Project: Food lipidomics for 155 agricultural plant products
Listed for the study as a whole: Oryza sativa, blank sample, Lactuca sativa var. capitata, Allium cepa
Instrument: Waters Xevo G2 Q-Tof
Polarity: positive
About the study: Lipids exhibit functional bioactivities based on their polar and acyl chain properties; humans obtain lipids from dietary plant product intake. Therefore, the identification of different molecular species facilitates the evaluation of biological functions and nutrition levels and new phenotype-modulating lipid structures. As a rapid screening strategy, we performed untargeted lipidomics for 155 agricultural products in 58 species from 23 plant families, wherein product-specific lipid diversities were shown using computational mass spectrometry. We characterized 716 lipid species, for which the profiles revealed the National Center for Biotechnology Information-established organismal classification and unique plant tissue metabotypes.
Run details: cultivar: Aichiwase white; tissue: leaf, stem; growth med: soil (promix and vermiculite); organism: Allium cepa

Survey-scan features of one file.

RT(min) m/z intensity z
11.13 996.940 3.4e2 -
11.13 241.203 4.4e2 -
11.13 990.945 4.2e2 -
11.14 149.932 8.4e2 -
11.14 241.208 2.9e2 -
11.14 691.518 2.9e2 -
11.14 147.932 1.3e3 -
11.14 190.958 6.6e2 -
11.14 714.513 3.7e2 -
11.14 279.159 3.6e2 -
11.14 964.923 3.2e2 -
11.14 895.544 2.8e2 -
11.15 893.549 4.6e2 -
11.15 129.103 5.0e2 -
11.15 536.456 3.3e2 -
11.16 392.288 5.8e2 -
11.16 691.505 3.5e2 -
11.16 391.271 1.0e3 -
11.16 690.480 4.8e2 -
11.16 894.551 4.7e2 -
11.17 716.513 3.6e2 -
11.18 894.522 4.5e2 -
11.18 920.888 3.3e2 -
11.18 955.905 2.8e2 -
11.19 171.153 5.5e2 -
11.19 167.036 4.3e2 -
11.19 427.380 3.8e2 1
11.19 758.586 3.8e2 -
11.19 207.161 3.2e2 -
11.19 981.742 3.1e2 -
11.19 759.561 4.8e2 -
11.19 994.926 3.7e2 -
11.20 147.929 1.1e3 -
11.21 188.960 7.0e2 -
11.21 129.102 4.1e2 -
11.21 758.569 3.6e2 -
11.22 170.130 1.3e3 -
11.22 714.519 4.2e2 -
11.22 982.940 3.0e2 1
11.22 954.903 3.6e2 -
11.23 871.577 8.3e2 -
11.23 279.155 5.7e2 -
11.23 619.623 4.7e2 -
11.23 758.550 3.4e2 -
11.23 1006.907 2.8e2 -
11.23 712.483 3.1e2 -
11.24 933.901 1.1e3 -
11.24 149.025 8.9e2 -
11.24 872.573 8.0e2 -
11.24 636.661 4.9e2 -
11.24 920.910 4.8e2 -
11.24 118.085 3.7e2 -
11.24 716.525 3.6e2 -
11.24 872.552 4.9e2 -
11.24 636.646 4.6e2 -
11.24 279.165 3.3e2 -
11.24 897.853 2.9e2 -
11.25 279.159 4.1e2 -
11.25 983.754 7.8e2 1
11.25 690.506 6.3e2 -
11.25 392.290 6.1e2 -
11.25 898.828 5.8e2 -
11.25 636.629 4.3e2 -
11.25 338.343 4.3e2 -
11.25 759.576 3.9e2 -
11.26 934.916 8.6e2 1
11.26 714.495 5.2e2 -
11.26 301.222 3.5e2 -
11.26 537.439 2.9e2 -
11.26 895.901 4.8e2 -
11.26 1046.962 3.7e2 -
11.26 933.920 6.8e2 -
11.26 688.496 4.6e2 -
11.26 536.444 3.6e2 -
11.26 167.033 2.8e2 -
11.27 920.921 4.1e2 -
11.27 894.547 3.9e2 -
11.27 871.565 1.0e3 -
11.27 983.730 4.6e2 -
11.27 118.087 4.1e2 -
11.27 894.855 4.0e2 -
11.28 149.930 7.5e2 -
11.28 893.506 4.7e2 -
11.29 714.511 4.6e2 -
11.29 1047.953 4.6e2 1
11.29 619.613 2.9e2 -
11.29 129.100 5.1e2 -
11.29 782.576 3.2e2 -
11.29 183.144 2.9e2 -
11.29 171.136 2.8e2 -
11.30 871.577 8.7e2 -
11.30 893.563 4.3e2 -
11.30 125.107 2.7e2 -
11.30 759.568 2.7e2 -
11.31 188.958 7.8e2 -
11.31 873.551 3.7e2 -
11.32 536.427 4.2e2 -
11.32 893.529 4.1e2 -
11.32 893.546 5.1e2 -
11.32 167.035 5.1e2 -
11.32 715.505 3.0e2 -
11.33 149.926 7.5e2 -
11.33 691.526 3.2e2 -
11.34 690.513 4.6e2 -
11.34 279.162 4.2e2 -
11.34 783.558 3.6e2 -
11.34 695.456 3.6e2 -
11.34 111.092 5.0e2 -
11.35 712.494 2.8e2 -
11.35 392.292 5.0e2 -
11.35 338.344 4.0e2 -
11.35 118.086 5.1e2 -
11.36 149.022 1.0e3 -
11.36 782.581 3.8e2 -
11.36 536.440 3.7e2 -
11.37 872.568 4.2e2 -
11.37 756.568 3.1e2 -
11.38 758.570 5.8e2 -
11.38 392.282 4.6e2 -
11.38 893.539 5.0e2 -
11.39 1196.134 6.6e2 1
11.39 1286.009 3.0e2 1
11.40 1196.117 9.3e2 -
11.40 188.962 7.8e2 -
11.40 894.543 3.4e2 -
11.41 139.126 3.6e2 -
11.41 167.039 3.5e2 -
11.41 1195.131 9.4e2 -
11.41 190.959 9.2e2 -
11.41 722.768 5.5e2 -
11.41 536.437 3.6e2 -
11.41 1283.991 3.2e2 -
11.42 893.562 3.6e2 -
11.42 199.162 2.9e2 -
11.42 279.158 5.7e2 -
11.42 907.518 5.4e2 -
11.42 782.555 3.5e2 -
11.42 695.465 3.4e2 -
11.42 716.539 2.8e2 -
11.43 690.503 7.9e2 -
11.43 1196.131 6.1e2 -
11.43 688.491 4.0e2 -
11.43 719.459 2.9e2 -
11.43 170.124 9.3e2 -
11.43 714.499 4.8e2 -
11.44 130.049 3.2e2 -
11.44 156.134 3.0e2 -
11.45 188.956 6.3e2 -
11.45 111.088 3.9e2 -
11.45 241.204 3.9e2 -
11.45 715.501 3.2e2 -
11.46 207.160 3.2e2 -
11.47 933.916 8.6e2 -
11.47 932.925 1.3e3 -
11.47 692.525 4.6e2 -
11.47 1196.152 3.9e2 -
11.47 139.048 3.4e2 -
11.47 537.448 2.9e2 -
11.48 982.923 5.5e2 -
11.48 170.131 8.6e2 -
11.49 188.958 9.0e2 -
11.49 392.280 5.9e2 -
11.49 892.530 3.4e2 -
11.49 942.882 3.1e2 1
11.49 690.505 8.4e2 -
11.49 190.959 6.4e2 -
11.49 688.480 3.6e2 -
11.50 118.087 5.8e2 -
11.50 893.551 5.4e2 1
11.50 536.437 3.2e2 -
11.50 934.931 3.0e2 -
11.50 170.128 1.1e3 -
11.51 147.932 9.8e2 -
11.51 983.942 2.7e2 -
11.51 723.777 8.2e2 -
11.51 933.884 5.9e2 -
11.52 129.102 3.8e2 -
11.52 171.151 3.8e2 -
11.52 688.486 3.0e2 1
11.53 392.293 3.8e2 -
11.53 190.956 5.8e2 -
11.53 872.592 4.5e2 -
11.53 893.518 3.8e2 -
11.53 722.775 1.0e3 -
11.53 714.503 6.4e2 -
11.54 149.931 1.0e3 -
11.54 723.751 5.5e2 -
11.54 279.162 3.1e2 -
11.54 188.956 1.1e3 -
11.54 279.156 3.6e2 -
11.55 690.510 4.4e2 -
11.55 199.172 3.7e2 -
11.55 705.746 2.8e2 -
11.56 338.343 5.0e2 -
11.56 749.797 3.7e2 -
11.56 748.779 2.7e2 -
11.56 894.545 4.2e2 -
11.57 167.029 8.5e2 -
11.57 207.159 3.3e2 -
11.57 691.518 2.9e2 -
11.58 712.473 3.6e2 -
11.58 758.572 6.6e2 -
11.58 872.579 6.3e2 -
11.59 782.574 3.0e2 -
11.59 129.105 3.5e2 -
11.60 392.286 7.1e2 -
11.60 872.563 6.0e2 -
11.60 893.552 4.6e2 -
11.60 718.550 2.9e2 -
11.61 111.091 5.8e2 -
11.61 716.511 2.8e2 -
11.61 690.527 5.9e2 -
11.61 167.034 4.6e2 -
11.62 147.929 8.0e2 -
11.62 279.097 4.3e2 -
11.62 695.464 3.1e2 -
11.62 209.083 3.1e2 -
11.63 714.500 6.3e2 -
11.63 690.491 4.3e2 -
11.63 170.124 8.0e2 -
11.63 241.205 3.7e2 -
11.63 780.543 2.8e2 -
11.64 190.957 7.9e2 -
11.64 715.504 4.0e2 -
11.65 871.576 1.1e3 -
11.65 121.124 4.3e2 -
11.65 691.515 3.2e2 1
11.65 872.596 3.2e2 -
11.65 188.960 8.4e2 -
11.65 893.543 4.8e2 -
11.65 171.152 3.6e2 -
11.65 392.282 3.1e2 -
11.66 279.161 3.3e2 -
11.66 171.136 3.3e2 -
11.66 125.111 2.7e2 -
11.66 149.024 1.2e3 1
11.66 190.959 6.7e2 -
11.66 536.434 3.4e2 -
11.66 714.527 3.2e2 -
11.66 279.154 2.7e2 -
11.67 688.495 3.5e2 -
11.67 969.955 4.6e2 -
11.67 872.575 4.5e2 -
11.67 873.590 3.0e2 -
11.68 782.573 6.1e2 -
11.68 129.097 5.4e2 -
11.68 139.122 3.1e2 -
11.69 149.021 1.4e3 -
11.69 690.502 7.7e2 -
11.69 279.158 3.3e2 -
11.69 149.932 9.8e2 -
11.69 716.545 3.0e2 -
11.69 537.445 2.9e2 -
11.69 118.086 4.7e2 -
11.70 1022.964 7.3e2 -
11.71 1023.976 8.1e2 1
11.71 279.163 5.7e2 -
11.71 171.150 3.4e2 -
11.71 536.420 2.8e2 -
11.71 871.571 8.1e2 -
11.71 167.033 3.9e2 -
11.72 893.531 4.8e2 -
11.72 894.550 3.0e2 -
11.72 207.159 2.8e2 -
11.72 714.539 2.8e2 -
11.73 872.574 6.3e2 -
11.73 714.514 3.2e2 -
11.75 170.132 7.3e2 -
11.75 338.343 4.7e2 -
11.75 392.274 3.3e2 -
11.75 170.130 1.1e3 -
11.75 690.512 6.6e2 -
11.75 149.020 6.8e2 -
11.75 188.960 5.9e2 -
11.75 1022.945 5.1e2 -
11.75 207.164 3.9e2 -
11.76 167.034 4.8e2 -
11.76 392.285 3.5e2 -
11.76 169.136 3.5e2 -
11.76 691.510 2.8e2 -
11.77 171.146 2.8e2 -
11.77 894.552 5.0e2 -
11.78 190.960 7.2e2 -
11.78 188.958 6.5e2 -
11.78 167.036 4.2e2 -
11.78 782.569 3.2e2 -
11.78 758.561 3.1e2 -
11.79 129.101 4.4e2 -
11.79 111.091 2.9e2 -
11.79 714.503 6.7e2 1
11.80 190.957 8.7e2 -
11.80 392.293 4.3e2 -
11.82 241.202 4.4e2 -
11.82 907.539 3.0e2 -
11.82 338.343 2.8e2 -
11.82 391.285 1.5e3 -
11.82 871.564 1.2e3 -
11.82 199.173 3.7e2 -
11.83 719.471 2.8e2 -
11.84 714.520 3.9e2 -
11.84 111.093 3.9e2 -
11.84 894.547 3.1e2 -
11.84 714.505 4.4e2 -
11.84 575.504 4.0e2 -
11.84 427.381 3.0e2 -
11.84 892.532 2.9e2 -
11.86 872.572 7.7e2 -
11.86 338.347 3.4e2 -
11.86 920.922 4.1e2 -
11.86 697.487 2.8e2 1
11.86 427.375 3.2e2 -
11.86 171.153 2.8e2 -
11.88 695.457 2.8e2 -
11.88 190.958 1.1e3 -
11.89 758.578 4.5e2 -
11.89 114.088 2.7e2 -
11.89 171.150 4.2e2 -
11.90 695.453 5.0e2 -
11.90 782.573 3.6e2 -
11.90 971.941 4.6e2 -
11.91 391.280 1.3e3 -
11.92 111.090 3.4e2 -
11.93 690.512 5.8e2 -
11.93 573.487 4.8e2 -
11.93 171.149 3.3e2 -
11.93 147.931 1.1e3 -
11.93 118.086 3.8e2 -
11.93 758.572 2.8e2 -
11.94 893.542 3.6e2 -
11.94 392.290 4.9e2 -
11.95 158.153 3.1e2 -
11.95 719.460 2.9e2 -
11.95 714.504 5.0e2 1
11.96 716.518 4.7e2 -
11.97 871.579 8.8e2 1
11.97 894.534 3.4e2 -
11.97 171.147 2.8e2 -
11.98 893.509 3.3e2 -
11.98 209.081 2.9e2 -
11.99 170.128 1.2e3 -
11.99 782.550 2.7e2 -
11.99 695.465 3.4e2 -
11.99 716.505 2.9e2 -
11.99 167.033 3.5e2 -
12.00 871.554 8.4e2 -
12.00 139.124 3.5e2 -
12.01 780.553 3.0e2 -
12.01 719.474 5.6e2 -
12.01 157.133 3.0e2 -
12.02 169.134 3.0e2 -
12.02 871.571 8.5e2 -
12.02 758.564 5.7e2 -
12.03 207.164 2.9e2 -
12.03 167.036 3.9e2 -
12.03 427.378 2.8e2 -
12.04 170.130 9.4e2 -
12.04 188.955 7.6e2 -
12.04 241.203 4.3e2 -
12.04 695.469 2.8e2 -
12.04 149.024 9.5e2 1
12.04 167.031 3.5e2 -
12.04 207.158 2.9e2 -
12.05 139.048 2.8e2 -
12.05 170.128 1.4e3 -
12.05 149.932 1.1e3 -
12.05 188.959 8.4e2 -
12.05 338.341 3.9e2 -
12.05 872.574 6.7e2 -
12.05 714.513 4.8e2 1
12.06 782.576 4.2e2 -
12.06 392.287 4.9e2 -
12.07 871.588 6.3e2 -
12.07 130.050 6.0e2 -
12.07 873.580 3.0e2 -
12.08 391.283 1.6e3 -
12.08 279.159 5.3e2 -
12.08 894.548 3.6e2 -
12.09 536.447 3.8e2 -
12.09 871.572 6.5e2 -
12.09 712.499 3.4e2 -
12.10 690.527 4.0e2 -
12.10 338.346 3.9e2 -
12.10 188.201 3.6e2 -
12.10 758.576 3.4e2 -
12.11 167.035 3.9e2 -
12.11 872.564 4.5e2 -
12.11 782.563 3.5e2 -
12.12 149.026 5.4e2 -
12.12 111.092 4.8e2 -
12.12 147.932 1.0e3 -
12.12 129.102 4.4e2 -
12.12 118.087 3.2e2 -
12.13 960.941 5.9e2 -
12.13 170.135 5.7e2 -
12.13 758.547 3.7e2 -
12.14 190.958 7.2e2 -
12.14 872.575 5.2e2 -
12.14 392.287 6.7e2 -
12.14 690.502 5.3e2 -
12.14 171.141 3.1e2 -
